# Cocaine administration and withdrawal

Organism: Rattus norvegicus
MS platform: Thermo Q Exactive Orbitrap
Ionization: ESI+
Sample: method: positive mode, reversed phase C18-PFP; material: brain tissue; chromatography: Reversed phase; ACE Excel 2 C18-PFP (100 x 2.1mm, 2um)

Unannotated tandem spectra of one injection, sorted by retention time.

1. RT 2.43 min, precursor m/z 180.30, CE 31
164.14 | 21 / 163.16 | 357 / 162.25 | 185 / 161.07 | 68 / 153.19 | 67 / 152.09 | 124 / 151.06 | 32 / 149.16 | 29 / 148.02 | 20 / 138.19 | 38 / 137.14 | 21 / 136.13 | 47 / 135.19 | 236 / 134.15 | 999 / 133.15 | 656 / 132.25 | 34 / 123.14 | 23 / 121.12 | 21

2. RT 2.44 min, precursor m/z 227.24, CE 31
210.22 | 32 / 209.13 | 999 / 117.23 | 20 / 100.15 | 58

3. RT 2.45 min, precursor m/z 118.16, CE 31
100.07 | 20 / 72.10 | 999

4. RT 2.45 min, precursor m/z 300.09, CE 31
283.16 | 999

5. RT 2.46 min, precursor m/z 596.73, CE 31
583.54 | 31 / 542.57 | 43 / 527.11 | 35 / 525.95 | 258 / 503.03 | 104 / 501.96 | 991 / 493.97 | 58 / 493.03 | 123 / 488.88 | 69 / 487.97 | 460 / 478.88 | 24 / 460.66 | 999 / 459.95 | 25 / 452.42 | 123 / 443.50 | 22 / 438.21 | 27 / 403.96 | 62 / 395.03 | 24

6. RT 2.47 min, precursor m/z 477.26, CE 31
468.20 | 117 / 464.45 | 101 / 462.02 | 169 / 460.67 | 999 / 452.37 | 258 / 443.51 | 78 / 438.41 | 168 / 434.41 | 67 / 403.87 | 212 / 402.89 | 61 / 394.92 | 441 / 386.09 | 67 / 380.74 | 124 / 345.38 | 88 / 341.39 | 243 / 215.15 | 126 / 187.10 | 55 / 169.14 | 97

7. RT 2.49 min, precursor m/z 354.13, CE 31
338.19 | 43 / 337.09 | 449 / 336.02 | 93 / 319.07 | 47 / 318.06 | 51 / 309.12 | 98 / 308.09 | 999 / 297.09 | 60 / 291.09 | 47 / 278.94 | 48 / 251.10 | 32 / 236.15 | 25 / 178.06 | 103

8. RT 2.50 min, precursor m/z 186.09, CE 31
170.04 | 221 / 169.05 | 999 / 168.32 | 656 / 167.08 | 998 / 158.21 | 84 / 157.11 | 253 / 153.00 | 90 / 151.09 | 156 / 149.07 | 114 / 143.14 | 89 / 141.16 | 85 / 140.19 | 171 / 139.10 | 169 / 126.11 | 97 / 125.07 | 74 / 123.14 | 222 / 111.11 | 100 / 110.14 | 566

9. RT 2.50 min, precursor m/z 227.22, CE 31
210.18 | 18 / 209.18 | 999 / 117.23 | 15 / 100.16 | 50

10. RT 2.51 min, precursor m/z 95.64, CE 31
81.37 | 42 / 78.71 | 51 / 77.12 | 30 / 69.35 | 18 / 68.26 | 154 / 67.20 | 999 / 63.14 | 75 / 58.81 | 27 / 54.37 | 52

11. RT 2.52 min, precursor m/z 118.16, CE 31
72.15 | 999

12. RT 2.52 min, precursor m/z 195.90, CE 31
181.84 | 18 / 179.13 | 55 / 178.08 | 88 / 177.09 | 64 / 169.23 | 57 / 168.11 | 22 / 167.14 | 23 / 163.98 | 999 / 154.19 | 39 / 153.10 | 17 / 152.08 | 20 / 151.15 | 52 / 150.22 | 24 / 149.11 | 21 / 137.23 | 21 / 133.09 | 32 / 89.15 | 26 / 70.10 | 32

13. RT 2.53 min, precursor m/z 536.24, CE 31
524.31 | 999 / 521.01 | 58 / 518.99 | 33 / 518.30 | 26 / 508.36 | 35 / 502.91 | 23 / 493.26 | 65 / 490.37 | 94 / 484.42 | 70 / 478.56 | 75 / 471.68 | 17 / 462.28 | 20 / 450.46 | 38 / 449.23 | 30 / 437.45 | 53 / 428.49 | 18 / 281.14 | 27 / 156.15 | 20

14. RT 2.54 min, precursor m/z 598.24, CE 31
586.88 | 46 / 586.04 | 76 / 583.17 | 47 / 570.92 | 999 / 565.59 | 92 / 564.83 | 406 / 562.94 | 48 / 556.74 | 49 / 545.93 | 71 / 541.91 | 195 / 539.80 | 67 / 532.51 | 129 / 504.08 | 48 / 454.24 | 70 / 384.40 | 284 / 340.89 | 648 / 224.19 | 71 / 223.20 | 471

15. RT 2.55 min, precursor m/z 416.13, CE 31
399.01 | 999 / 353.22 | 14 / 343.12 | 45 / 340.13 | 16

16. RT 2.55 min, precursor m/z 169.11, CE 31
151.10 | 999

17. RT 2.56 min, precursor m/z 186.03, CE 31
170.00 | 265 / 169.08 | 921 / 168.19 | 579 / 167.06 | 824 / 158.22 | 72 / 157.22 | 170 / 156.30 | 39 / 149.16 | 38 / 143.14 | 103 / 140.28 | 154 / 139.19 | 165 / 126.10 | 164 / 125.04 | 44 / 123.21 | 85 / 120.09 | 50 / 112.14 | 44 / 111.12 | 162 / 110.06 | 999

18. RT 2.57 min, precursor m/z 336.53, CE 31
319.12 | 646 / 318.26 | 673 / 317.19 | 239 / 309.99 | 154 / 309.13 | 706 / 308.09 | 225 / 305.31 | 147 / 304.27 | 602 / 303.16 | 999 / 295.19 | 874 / 294.57 | 257 / 293.22 | 263 / 292.17 | 308 / 291.23 | 196 / 290.36 | 431 / 278.19 | 152 / 194.24 | 126 / 188.18 | 242

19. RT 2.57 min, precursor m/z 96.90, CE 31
79.25 | 682 / 69.21 | 662 / 68.21 | 196 / 55.19 | 999

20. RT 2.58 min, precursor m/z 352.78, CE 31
335.16 | 337 / 334.16 | 999 / 333.04 | 558 / 325.20 | 252 / 324.19 | 388 / 311.15 | 796 / 308.34 | 609 / 294.14 | 286 / 282.24 | 384 / 259.12 | 249 / 216.05 | 822 / 215.16 | 582 / 214.27 | 920 / 213.40 | 270 / 204.13 | 331 / 202.10 | 801 / 123.18 | 318 / 122.30 | 309

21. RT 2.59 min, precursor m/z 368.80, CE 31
359.69 | 34 / 351.21 | 26 / 350.21 | 38 / 348.51 | 18 / 345.81 | 51 / 341.29 | 164 / 340.48 | 70 / 338.06 | 29 / 327.13 | 21 / 326.18 | 22 / 324.45 | 36 / 323.34 | 43 / 322.29 | 18 / 298.61 | 27 / 295.21 | 21 / 281.07 | 46 / 185.04 | 999 / 110.21 | 20

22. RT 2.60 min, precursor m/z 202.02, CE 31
185.12 | 226 / 184.10 | 403 / 183.06 | 248 / 174.19 | 59 / 173.09 | 41 / 169.00 | 40 / 166.01 | 41 / 160.14 | 144 / 159.06 | 999 / 157.08 | 112 / 156.13 | 176 / 155.14 | 47 / 143.13 | 121 / 142.15 | 111 / 129.05 | 97 / 112.24 | 37 / 111.14 | 85 / 102.17 | 169

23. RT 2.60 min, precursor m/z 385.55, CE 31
377.13 | 183 / 376.04 | 302 / 369.05 | 240 / 368.15 | 586 / 367.16 | 421 / 353.13 | 228 / 351.13 | 207 / 342.14 | 342 / 341.24 | 999 / 340.28 | 371 / 338.44 | 207 / 324.94 | 175 / 309.33 | 168 / 257.05 | 492 / 256.00 | 380 / 255.13 | 392 / 246.97 | 179 / 239.67 | 170

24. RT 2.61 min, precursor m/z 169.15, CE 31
151.12 | 999 / 150.22 | 219

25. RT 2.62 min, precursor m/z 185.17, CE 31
167.07 | 331 / 166.17 | 44 / 157.00 | 24 / 156.25 | 12 / 139.08 | 16 / 111.19 | 11 / 110.11 | 999 / 109.31 | 117

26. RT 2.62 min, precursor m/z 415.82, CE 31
407.19 | 162 / 405.84 | 189 / 399.11 | 472 / 398.13 | 999 / 397.10 | 308 / 389.30 | 66 / 388.32 | 70 / 381.18 | 123 / 372.25 | 68 / 357.07 | 319 / 356.01 | 833 / 354.98 | 112 / 343.09 | 138 / 342.09 | 83 / 340.14 | 102 / 339.16 | 73 / 329.24 | 159 / 265.12 | 72

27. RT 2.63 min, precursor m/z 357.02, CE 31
340.12 | 999

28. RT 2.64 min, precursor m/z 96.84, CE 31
97.10 | 54 / 79.09 | 999 / 70.41 | 12 / 69.18 | 702 / 68.02 | 36 / 67.18 | 67 / 55.18 | 284

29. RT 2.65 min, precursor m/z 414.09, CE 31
398.00 | 14 / 397.11 | 261 / 396.09 | 254 / 395.37 | 67 / 386.32 | 17 / 370.59 | 13 / 369.27 | 19 / 368.41 | 24 / 367.25 | 33 / 354.98 | 999 / 353.41 | 28 / 341.14 | 15 / 340.16 | 32 / 338.10 | 49 / 337.16 | 83 / 328.22 | 79 / 280.12 | 14 / 221.14 | 13

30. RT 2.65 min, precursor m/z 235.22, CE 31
87.21 | 42 / 86.14 | 999

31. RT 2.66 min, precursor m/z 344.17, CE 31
327.19 | 999

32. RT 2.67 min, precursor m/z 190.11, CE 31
190.05 | 241 / 173.08 | 91 / 171.98 | 999 / 162.20 | 15 / 145.13 | 11 / 144.09 | 81

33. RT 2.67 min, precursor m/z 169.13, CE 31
152.09 | 27 / 151.11 | 999 / 150.20 | 278 / 141.14 | 19

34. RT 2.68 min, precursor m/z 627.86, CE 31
618.70 | 999 / 614.90 | 238 / 614.17 | 384 / 595.66 | 94 / 582.19 | 88 / 569.35 | 167 / 567.08 | 116 / 559.20 | 74 / 558.18 | 286 / 556.51 | 81 / 541.26 | 78 / 540.24 | 80 / 447.15 | 59 / 431.06 | 97 / 430.05 | 350 / 402.04 | 137 / 385.13 | 111 / 384.16 | 94

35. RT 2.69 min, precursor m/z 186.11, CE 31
170.04 | 149 / 169.02 | 734 / 168.21 | 405 / 167.03 | 689 / 158.10 | 55 / 157.01 | 104 / 154.00 | 61 / 153.17 | 40 / 151.10 | 94 / 150.48 | 44 / 149.17 | 48 / 143.01 | 59 / 140.12 | 84 / 139.11 | 105 / 126.10 | 96 / 123.22 | 158 / 111.16 | 113 / 110.08 | 999

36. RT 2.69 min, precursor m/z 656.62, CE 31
648.05 | 27 / 647.40 | 111 / 644.87 | 999 / 644.26 | 104 / 643.22 | 81 / 638.67 | 29 / 636.90 | 47 / 630.27 | 24 / 628.01 | 30 / 623.38 | 104 / 595.56 | 247 / 591.07 | 60 / 569.35 | 29 / 563.23 | 42 / 546.19 | 45 / 528.20 | 27 / 416.19 | 28 / 245.11 | 41

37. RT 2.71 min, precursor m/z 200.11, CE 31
182.94 | 65 / 154.17 | 999

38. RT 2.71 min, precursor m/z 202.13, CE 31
184.98 | 63 / 184.00 | 20 / 157.14 | 24 / 156.10 | 999 / 155.11 | 188 / 154.12 | 33

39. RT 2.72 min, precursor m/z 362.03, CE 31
344.15 | 999

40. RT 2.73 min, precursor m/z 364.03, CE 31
346.11 | 999 / 345.17 | 489

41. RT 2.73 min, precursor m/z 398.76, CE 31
382.04 | 224 / 381.05 | 173 / 380.14 | 831 / 367.14 | 179 / 366.48 | 211 / 364.32 | 177 / 355.53 | 152 / 354.23 | 539 / 352.11 | 684 / 341.73 | 199 / 341.11 | 384 / 326.24 | 337 / 309.97 | 167 / 296.61 | 222 / 245.93 | 999 / 244.02 | 190 / 200.20 | 271 / 181.97 | 222

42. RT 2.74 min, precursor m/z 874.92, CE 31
863.79 | 217 / 862.97 | 639 / 853.27 | 296 / 836.50 | 475 / 831.33 | 210 / 830.42 | 412 / 829.15 | 259 / 825.97 | 193 / 824.14 | 213 / 823.14 | 999 / 817.94 | 198 / 817.14 | 242 / 793.49 | 586 / 787.79 | 178 / 720.77 | 260 / 674.27 | 132 / 664.11 | 527 / 551.52 | 174

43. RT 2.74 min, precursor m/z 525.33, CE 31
516.24 | 30 / 515.62 | 79 / 514.80 | 249 / 511.53 | 735 / 506.53 | 38 / 500.36 | 33 / 483.96 | 999 / 476.65 | 82 / 473.12 | 34 / 469.72 | 32 / 427.23 | 84 / 416.12 | 60 / 359.24 | 32 / 319.15 | 61 / 246.11 | 30 / 245.03 | 207 / 217.17 | 97 / 156.17 | 30

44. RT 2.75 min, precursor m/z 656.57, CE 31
647.72 | 88 / 645.99 | 26 / 644.83 | 999 / 643.23 | 92 / 639.40 | 38 / 636.99 | 45 / 630.25 | 32 / 627.68 | 50 / 623.37 | 103 / 596.20 | 41 / 595.42 | 221 / 591.24 | 49 / 569.42 | 44 / 563.13 | 42 / 546.17 | 40 / 545.00 | 25 / 416.13 | 29 / 245.15 | 39

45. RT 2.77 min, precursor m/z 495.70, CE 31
486.93 | 490 / 482.42 | 68 / 478.97 | 28 / 478.16 | 44 / 454.49 | 31 / 450.63 | 61 / 449.27 | 86 / 441.11 | 64 / 437.51 | 40 / 426.90 | 43 / 350.27 | 33 / 304.74 | 47 / 277.22 | 141 / 276.14 | 999 / 260.09 | 49 / 259.05 | 401 / 242.14 | 120 / 165.17 | 154

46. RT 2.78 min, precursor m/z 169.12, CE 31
152.14 | 82 / 151.08 | 999 / 150.11 | 307 / 141.15 | 25 / 136.97 | 11 / 123.20 | 15

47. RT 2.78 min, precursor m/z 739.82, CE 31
726.31 | 100 / 720.58 | 73 / 699.43 | 148 / 692.34 | 95 / 687.55 | 294 / 681.58 | 643 / 675.33 | 128 / 674.29 | 999 / 669.82 | 363 / 665.05 | 136 / 664.07 | 187 / 645.13 | 835 / 644.51 | 523 / 623.19 | 75 / 569.31 | 97 / 449.25 | 74 / 263.07 | 225 / 235.29 | 332

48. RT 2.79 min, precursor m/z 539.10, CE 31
377.23 | 999

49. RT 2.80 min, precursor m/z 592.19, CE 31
581.53 | 67 / 569.50 | 152 / 566.89 | 173 / 552.70 | 80 / 539.70 | 65 / 515.64 | 93 / 513.27 | 65 / 512.47 | 128 / 511.51 | 232 / 504.13 | 121 / 483.90 | 999 / 449.28 | 98 / 448.52 | 149 / 429.97 | 86 / 426.09 | 150 / 264.17 | 66 / 263.03 | 290 / 235.24 | 342

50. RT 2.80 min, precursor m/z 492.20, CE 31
483.35 | 531 / 482.11 | 49 / 478.72 | 74 / 474.99 | 36 / 474.35 | 61 / 450.72 | 76 / 449.23 | 55 / 440.95 | 50 / 432.41 | 28 / 430.31 | 31 / 423.26 | 52 / 277.18 | 164 / 276.08 | 999 / 260.11 | 67 / 259.05 | 464 / 242.08 | 107 / 165.07 | 143 / 156.19 | 43

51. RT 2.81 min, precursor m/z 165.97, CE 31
149.03 | 792 / 148.20 | 227 / 147.12 | 147 / 138.12 | 563 / 137.19 | 179 / 135.99 | 41 / 134.99 | 112 / 134.02 | 122 / 132.97 | 824 / 131.92 | 44 / 124.14 | 47 / 123.12 | 229 / 121.10 | 85 / 120.08 | 999 / 119.18 | 110 / 109.21 | 23 / 105.11 | 24 / 95.07 | 27

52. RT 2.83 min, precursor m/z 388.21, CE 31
371.19 | 999

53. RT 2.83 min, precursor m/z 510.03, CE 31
501.55 | 45 / 500.91 | 54 / 496.89 | 43 / 495.59 | 38 / 493.19 | 51 / 459.95 | 17 / 458.83 | 771 / 454.45 | 999 / 450.08 | 28 / 449.34 | 67 / 420.19 | 13 / 350.13 | 15 / 334.23 | 18 / 333.14 | 162 / 206.00 | 19 / 204.99 | 282 / 178.21 | 36 / 177.16 | 206

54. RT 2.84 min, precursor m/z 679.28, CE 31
668.48 | 32 / 667.65 | 186 / 666.04 | 30 / 663.85 | 41 / 661.75 | 21 / 633.74 | 134 / 611.19 | 87 / 606.56 | 116 / 605.46 | 999 / 599.95 | 81 / 599.32 | 141 / 568.65 | 225 / 562.70 | 72 / 550.49 | 38 / 549.87 | 65 / 437.66 | 32 / 333.09 | 80 / 205.08 | 28

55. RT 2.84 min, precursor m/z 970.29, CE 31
959.37 | 221 / 957.56 | 284 / 956.14 | 166 / 947.29 | 282 / 944.55 | 393 / 943.73 | 999 / 940.85 | 215 / 940.07 | 430 / 937.48 | 149 / 936.58 | 153 / 930.32 | 341 / 929.49 | 413 / 926.51 | 252 / 925.77 | 269 / 922.59 | 148 / 916.68 | 237 / 897.53 | 149 / 893.65 | 167

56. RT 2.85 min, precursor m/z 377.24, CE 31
360.17 | 29 / 359.21 | 149 / 334.22 | 11 / 244.13 | 124 / 243.11 | 999

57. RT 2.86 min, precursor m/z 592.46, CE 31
583.47 | 276 / 579.77 | 77 / 579.07 | 274 / 566.47 | 60 / 564.11 | 30 / 563.25 | 62 / 559.36 | 999 / 553.32 | 85 / 547.15 | 37 / 546.17 | 43 / 531.47 | 188 / 528.05 | 40 / 526.86 | 51 / 524.79 | 33 / 483.80 | 50 / 416.16 | 48 / 245.07 | 153 / 217.18 | 61

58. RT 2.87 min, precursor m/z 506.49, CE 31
497.64 | 91 / 495.33 | 21 / 491.98 | 45 / 488.64 | 58 / 456.32 | 17 / 455.33 | 866 / 452.00 | 19 / 450.91 | 999 / 449.27 | 42 / 446.47 | 30 / 350.27 | 29 / 334.16 | 45 / 333.06 | 149 / 315.22 | 14 / 206.17 | 34 / 205.07 | 285 / 178.17 | 35 / 177.12 | 298

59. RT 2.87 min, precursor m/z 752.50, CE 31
743.23 | 590 / 742.12 | 827 / 736.97 | 999 / 733.35 | 739 / 729.97 | 787 / 724.38 | 733 / 721.58 | 829 / 716.87 | 911 / 714.59 | 549 / 713.59 | 701 / 691.83 | 662 / 683.36 | 463 / 679.90 | 469 / 675.53 | 651 / 641.64 | 577 / 598.46 | 465 / 571.60 | 472 / 377.21 | 751

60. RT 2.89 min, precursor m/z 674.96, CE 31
662.99 | 294 / 629.03 | 150 / 606.65 | 234 / 605.44 | 28 / 601.57 | 239 / 600.85 | 999 / 599.58 | 58 / 595.64 | 40 / 594.87 | 229 / 564.64 | 61 / 563.89 | 239 / 558.71 | 29 / 557.78 | 41 / 543.62 | 65 / 542.91 | 89 / 534.19 | 33 / 333.14 | 84 / 205.10 | 50
